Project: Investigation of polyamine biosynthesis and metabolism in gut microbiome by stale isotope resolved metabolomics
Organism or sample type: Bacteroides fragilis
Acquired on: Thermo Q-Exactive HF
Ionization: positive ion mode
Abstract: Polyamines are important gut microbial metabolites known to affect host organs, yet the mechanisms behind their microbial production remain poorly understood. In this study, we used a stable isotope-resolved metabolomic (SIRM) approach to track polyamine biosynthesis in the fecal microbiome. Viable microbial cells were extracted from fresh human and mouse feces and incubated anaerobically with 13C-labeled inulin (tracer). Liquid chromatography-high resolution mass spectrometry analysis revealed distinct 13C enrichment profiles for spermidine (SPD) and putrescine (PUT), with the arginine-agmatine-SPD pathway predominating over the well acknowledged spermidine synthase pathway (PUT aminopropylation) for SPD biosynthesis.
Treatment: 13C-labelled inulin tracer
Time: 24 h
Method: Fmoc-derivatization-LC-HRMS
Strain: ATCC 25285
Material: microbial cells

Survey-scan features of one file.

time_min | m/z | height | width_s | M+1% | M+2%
1.35 | 197.041 | 1.2e6 | 23 | - | -
1.39 | 116.035 | 7.6e6 | 22 | - | -
1.39 | 130.008 | 5.4e6 | 9 | - | -
1.42 | 102.013 | 5.8e6 | 12 | - | -
1.42 | 90.526 | 2.9e6 | 3 | - | -
1.42 | 99.532 | 2.4e6 | 5 | - | -
1.43 | 84.960 | 1.4e6 | 11 | - | -
1.49 | 102.014 | 6.6e6 | 3 | - | -
1.52 | 121.065 | 1.7e6 | 9 | - | -
1.52 | 98.513 | 1.5e6 | 21 | - | -
1.53 | 84.960 | 1.9e6 | 6 | - | -
1.53 | 182.068 | 1.7e6 | 132 | 8 | -
1.54 | 102.013 | 7.5e6 | 4 | - | -
1.56 | 132.102 | 3.1e6 | 11 | - | -
1.57 | 116.035 | 6.7e6 | 7 | - | -
1.58 | 106.992 | 1.5e6 | 13 | - | -
1.62 | 82.538 | 1.4e6 | 18 | - | -
1.62 | 143.997 | 8.4e5 | 14 | - | -
1.63 | 79.019 | 1.0e6 | 39 | - | -
1.63 | 102.013 | 7.6e6 | 6 | - | -
1.66 | 84.960 | 2.4e6 | 11 | - | -
1.66 | 99.045 | 1.3e6 | 3 | - | -
1.67 | 99.532 | 3.1e6 | 14 | - | -
1.67 | 98.513 | 1.4e6 | 7 | - | -
1.67 | 197.060 | 8.7e5 | 236 | - | -
1.73 | 121.065 | 1.7e6 | 30 | 12 | -
1.73 | 205.029 | 1.6e6 | 18 | 8 | -
1.74 | 116.035 | 4.8e6 | 3 | - | -
1.74 | 99.045 | 1.3e6 | 5 | - | -
1.75 | 97.008 | 2.1e6 | 21 | - | -
1.78 | 86.061 | 9.5e5 | 57 | - | -
1.89 | 125.986 | 2.9e6 | 35 | - | -
1.90 | 97.008 | 1.9e6 | 6 | - | -
1.90 | 101.080 | 1.7e6 | 3 | - | -
1.90 | 139.982 | 9.0e5 | 34 | - | -
1.92 | 82.538 | 1.4e6 | 5 | - | -
1.93 | 113.035 | 1.2e6 | 78 | - | -
1.95 | 116.035 | 4.2e6 | 7 | - | -
2.02 | 130.159 | 1.7e6 | 22 | - | -
2.02 | 82.538 | 1.6e6 | 5 | - | -
2.03 | 148.019 | 3.9e6 | 41 | - | -
2.03 | 97.008 | 2.1e6 | 8 | - | -
2.03 | 113.964 | 1.4e6 | 46 | - | -
2.03 | 139.982 | 1.0e6 | 46 | - | -
2.04 | 201.123 | 1.7e6 | 20 | - | -
2.05 | 116.035 | 3.6e6 | 4 | - | -
2.05 | 84.960 | 2.7e6 | 2 | - | -
2.07 | 113.964 | 1.5e6 | 50 | - | -
2.12 | 116.035 | 3.8e6 | 3 | - | -
2.14 | 97.008 | 2.2e6 | 4 | - | -
2.18 | 121.065 | 1.6e6 | 43 | - | -
2.19 | 148.019 | 4.2e6 | 18 | - | -
2.19 | 82.538 | 1.6e6 | 12 | - | -
2.19 | 98.513 | 1.6e6 | 31 | - | -
2.19 | 222.961 | 9.4e5 | 144 | - | -
2.20 | 118.087 | 1.8e6 | 122 | - | -
2.20 | 195.113 | 1.3e6 | 18 | - | -
2.21 | 188.071 | 6.9e6 | 14 | 12 | -
2.21 | 205.097 | 4.7e6 | 15 | 13 | -
2.21 | 97.008 | 2.2e6 | 13 | - | -
2.22 | 84.960 | 2.9e6 | 12 | - | -
2.23 | 130.159 | 1.6e6 | 5 | - | -
2.26 | 171.113 | 3.6e6 | 27 | 9 | -
2.26 | 316.212 | 9.3e5 | 15 | - | -
2.27 | 88.024 | 8.0e5 | 18 | - | -
2.31 | 82.538 | 1.7e6 | 6 | - | -
2.35 | 130.159 | 1.4e6 | 6 | - | -
2.40 | 98.513 | 1.6e6 | 12 | - | -
2.45 | 148.019 | 4.1e6 | 8 | - | -
2.45 | 99.532 | 3.6e6 | 52 | - | -
2.45 | 82.538 | 1.9e6 | 6 | - | -
2.46 | 97.008 | 2.3e6 | 5 | - | -
2.52 | 88.024 | 8.6e5 | 8 | - | -
2.53 | 84.960 | 2.7e6 | 5 | - | -
2.61 | 148.019 | 4.0e6 | 8 | - | -
2.61 | 97.008 | 2.3e6 | 15 | - | -
2.62 | 90.526 | 4.9e6 | 21 | - | -
2.62 | 99.532 | 4.2e6 | 7 | - | -
2.62 | 82.538 | 1.6e6 | 11 | - | -
2.62 | 98.513 | 1.6e6 | 18 | - | -
2.62 | 79.019 | 1.0e6 | 61 | - | -
2.69 | 78.998 | 2.1e6 | 162 | - | -
2.71 | 130.159 | 1.9e6 | 13 | - | -
2.72 | 84.960 | 2.8e6 | 4 | - | -
2.75 | 262.119 | 1.2e6 | 20 | - | -
2.76 | 82.538 | 1.7e6 | 7 | - | -
2.76 | 139.982 | 9.6e5 | 73 | - | -
2.80 | 84.960 | 2.9e6 | 7 | - | -
2.83 | 88.024 | 8.1e5 | 7 | - | -
2.84 | 151.950 | 9.4e5 | 240 | - | -
2.91 | 99.532 | 3.4e6 | 17 | - | -
2.91 | 82.538 | 1.9e6 | 6 | - | -
2.92 | 130.159 | 1.9e6 | 12 | - | -
2.92 | 121.065 | 1.5e6 | 23 | - | -
2.93 | 84.960 | 2.8e6 | 4 | - | -
2.93 | 106.992 | 2.0e6 | 127 | - | -
2.94 | 82.538 | 1.8e6 | 6 | - | -
2.95 | 84.960 | 2.9e6 | 7 | - | -
2.95 | 198.001 | 2.3e6 | 235 | - | -
2.95 | 97.008 | 2.0e6 | 9 | - | -
2.95 | 98.513 | 1.5e6 | 25 | - | -
2.95 | 113.964 | 1.5e6 | 77 | - | -
2.95 | 207.985 | 1.2e6 | 161 | - | -
2.95 | 130.967 | 1.1e6 | 160 | - | -
2.96 | 158.961 | 1.8e6 | 163 | - | -
2.98 | 316.212 | 1.1e6 | 13 | 23 | -
2.99 | 229.118 | 1.9e6 | 20 | 15 | -
3.00 | 97.008 | 2.0e6 | 6 | - | -
3.00 | 79.019 | 1.1e6 | 8 | - | -
3.04 | 82.538 | 1.6e6 | 2 | - | -
3.08 | 101.080 | 1.8e6 | 38 | - | -
3.08 | 149.953 | 1.6e6 | 219 | - | -
3.14 | 84.960 | 2.7e6 | 5 | - | -
3.15 | 261.124 | 6.7e6 | 27 | 16 | -
3.15 | 148.019 | 3.9e6 | 11 | - | -
3.15 | 97.008 | 1.9e6 | 7 | - | -
3.16 | 82.538 | 1.6e6 | 3 | - | -
3.22 | 84.960 | 2.7e6 | 9 | - | -
3.22 | 97.008 | 1.8e6 | 10 | - | -
3.23 | 130.159 | 1.7e6 | 12 | - | -
3.24 | 98.513 | 1.4e6 | 6 | - | -
3.28 | 99.532 | 3.6e6 | 20 | - | -
3.28 | 79.019 | 1.1e6 | 11 | - | -
3.29 | 205.097 | 2.0e6 | 17 | 15 | -
3.30 | 98.512 | 1.3e6 | 3 | - | -
3.33 | 84.960 | 2.4e6 | 5 | - | -
3.34 | 148.019 | 4.2e6 | 222 | - | -
3.34 | 97.008 | 1.7e6 | 2 | - | -
3.34 | 298.134 | 9.0e5 | 19 | - | -
3.40 | 98.513 | 1.4e6 | 5 | - | -
3.42 | 90.526 | 5.2e6 | 13 | - | -
3.42 | 263.139 | 2.1e6 | 39 | 17 | -
3.42 | 88.024 | 8.9e5 | 8 | - | -
3.43 | 82.538 | 1.9e6 | 16 | - | -
3.47 | 344.207 | 1.7e6 | 11 | 17 | -
3.47 | 82.538 | 1.6e6 | 3 | - | -
3.48 | 84.960 | 2.5e6 | 17 | - | -
3.51 | 97.008 | 1.5e6 | 62 | - | -
3.52 | 82.538 | 2.0e6 | 4 | - | -
3.52 | 98.513 | 1.5e6 | 15 | - | -
3.55 | 130.159 | 1.8e6 | 11 | - | -
3.55 | 121.065 | 1.3e6 | 194 | - | -
3.61 | 263.103 | 1.3e6 | 13 | 20 | -
3.62 | 228.143 | 1.2e6 | 12 | - | -
3.63 | 294.861 | 8.3e5 | 16 | - | -
3.65 | 84.960 | 2.4e6 | 5 | - | -
3.66 | 277.118 | 1.4e6 | 13 | 19 | -
3.67 | 172.006 | 1.9e6 | 16 | 9 | 5
3.67 | 292.443 | 8.8e5 | 11 | - | -
3.67 | 244.108 | 8.1e5 | 11 | - | -
3.69 | 82.538 | 2.0e6 | 12 | - | -
3.69 | 290.591 | 8.4e5 | 14 | - | -
3.70 | 90.526 | 6.3e6 | 13 | - | -
3.70 | 99.532 | 5.5e6 | 14 | - | -
3.70 | 118.087 | 1.6e6 | 15 | - | -
3.70 | 292.192 | 1.1e6 | 15 | 40 | -
3.74 | 130.159 | 1.7e6 | 4 | - | -
3.76 | 290.792 | 8.3e5 | 14 | - | -
3.78 | 116.035 | 1.1e6 | 19 | - | -
3.80 | 229.101 | 2.8e6 | 27 | - | -
3.80 | 181.097 | 1.5e6 | 18 | 10 | -
3.81 | 82.538 | 2.0e6 | 10 | - | -
3.84 | 88.024 | 8.6e5 | 4 | - | -
3.85 | 286.134 | 1.4e6 | 17 | 15 | 14
3.88 | 132.102 | 7.8e5 | 24 | - | -
3.89 | 102.034 | 9.4e5 | 23 | - | -
3.89 | 388.254 | 7.8e5 | 10 | - | -
3.90 | 88.024 | 7.9e5 | 4 | - | -
3.94 | 262.098 | 9.1e5 | 10 | - | -
3.98 | 82.538 | 2.0e6 | 4 | - | -
3.99 | 88.024 | 8.5e5 | 7 | - | -
3.99 | 118.087 | 1.6e6 | 39 | - | -
4.05 | 258.124 | 2.2e6 | 11 | 18 | -
4.06 | 219.113 | 6.5e6 | 11 | 13 | -
4.06 | 320.951 | 2.3e6 | 12 | - | -
4.06 | 277.155 | 1.2e6 | 13 | 19 | -
4.07 | 321.202 | 1.1e6 | 10 | - | -
4.09 | 88.024 | 9.4e5 | 4 | - | -
4.10 | 116.035 | 1.1e6 | 35 | - | -
4.10 | 391.495 | 1.0e6 | 11 | - | -
4.10 | 391.746 | 9.2e5 | 15 | 25 | -
4.11 | 320.700 | 3.0e6 | 11 | - | -
4.11 | 313.598 | 2.0e6 | 15 | - | -
4.11 | 106.992 | 1.5e6 | 21 | - | -
4.11 | 313.799 | 1.1e6 | 13 | - | -
4.12 | 313.397 | 2.5e6 | 13 | - | -
4.13 | 243.134 | 7.5e6 | 11 | 13 | -
4.13 | 261.124 | 4.4e6 | 24 | 15 | -
4.13 | 332.872 | 2.9e6 | 8 | 49 | -
4.13 | 331.108 | 9.2e5 | 11 | - | -
4.14 | 432.281 | 7.9e5 | 10 | 21 | -
4.16 | 82.538 | 1.9e6 | 11 | - | -
4.16 | 114.092 | 1.1e6 | 67 | - | -
4.17 | 98.513 | 1.7e6 | 34 | - | -
4.20 | 113.964 | 1.2e6 | 22 | - | -
4.21 | 335.182 | 8.2e5 | 18 | - | -
4.22 | 336.175 | 1.4e6 | 19 | - | -
4.26 | 98.512 | 1.3e6 | 2 | - | -
4.28 | 357.215 | 3.9e6 | 10 | 45 | -
4.29 | 334.178 | 4.3e6 | 20 | - | -
